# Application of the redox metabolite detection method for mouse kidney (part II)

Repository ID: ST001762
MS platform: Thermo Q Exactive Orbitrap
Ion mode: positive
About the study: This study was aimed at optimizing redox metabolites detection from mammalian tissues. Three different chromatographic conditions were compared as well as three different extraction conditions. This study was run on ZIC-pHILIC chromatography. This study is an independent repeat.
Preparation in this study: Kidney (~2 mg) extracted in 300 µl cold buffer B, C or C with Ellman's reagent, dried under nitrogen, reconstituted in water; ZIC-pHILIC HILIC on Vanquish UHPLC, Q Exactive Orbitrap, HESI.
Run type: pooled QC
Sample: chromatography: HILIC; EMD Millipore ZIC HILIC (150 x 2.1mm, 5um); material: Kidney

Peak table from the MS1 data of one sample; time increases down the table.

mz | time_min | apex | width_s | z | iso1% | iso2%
190.144 | 7.87 | 9.3e4 | 12 | - | - | -
169.134 | 7.87 | 8.6e4 | 69 | - | - | -
242.114 | 7.87 | 8.2e4 | 16 | - | - | -
277.180 | 7.87 | 7.6e4 | 18 | - | - | -
312.977 | 7.87 | 7.4e4 | 18 | - | - | -
109.101 | 7.87 | 6.5e4 | 28 | - | - | -
340.268 | 7.87 | 5.9e4 | 148 | - | - | -
162.101 | 7.89 | 2.9e5 | 10 | - | - | -
174.128 | 7.89 | 2.2e5 | 177 | - | - | -
136.062 | 7.89 | 2.0e5 | 16 | - | - | -
214.091 | 7.89 | 1.9e5 | 158 | - | - | -
244.129 | 7.89 | 1.9e5 | 18 | - | - | -
203.066 | 7.89 | 1.8e5 | 18 | - | - | -
173.092 | 7.89 | 1.7e5 | 19 | - | - | -
260.149 | 7.89 | 1.2e5 | 12 | - | - | -
476.199 | 7.89 | 1.0e5 | 13 | - | - | -
249.108 | 7.89 | 1.0e5 | 21 | - | - | -
118.123 | 7.89 | 8.6e4 | 30 | - | - | -
418.157 | 7.89 | 8.5e4 | 28 | - | - | -
197.154 | 7.89 | 7.9e4 | 34 | - | - | -
684.203 | 7.89 | 7.1e4 | 94 | - | - | -
294.206 | 7.89 | 4.7e4 | 30 | - | - | -
276.048 | 7.89 | 4.3e4 | 9 | - | - | -
399.250 | 7.92 | 3.4e5 | 6 | - | - | -
277.199 | 7.92 | 2.9e5 | 331 | - | - | -
220.082 | 7.92 | 1.9e5 | 24 | - | - | -
102.091 | 7.92 | 1.6e5 | 19 | - | - | -
378.943 | 7.92 | 1.6e5 | 21 | - | - | -
548.982 | 7.92 | 1.1e5 | 12 | - | - | -
201.123 | 7.92 | 9.4e4 | 21 | - | - | -
236.113 | 7.92 | 9.1e4 | 114 | - | - | -
225.048 | 7.92 | 9.0e4 | 15 | - | - | -
421.322 | 7.92 | 8.6e4 | 140 | - | - | -
243.109 | 7.92 | 7.8e4 | 15 | - | - | -
413.983 | 7.92 | 7.8e4 | 24 | - | - | -
280.162 | 7.92 | 7.4e4 | 84 | - | - | -
244.118 | 7.92 | 7.3e4 | 30 | - | - | -
327.078 | 7.92 | 6.7e4 | 111 | - | - | -
288.144 | 7.92 | 6.5e4 | 27 | - | - | -
162.395 | 7.92 | 6.2e4 | 10 | - | - | -
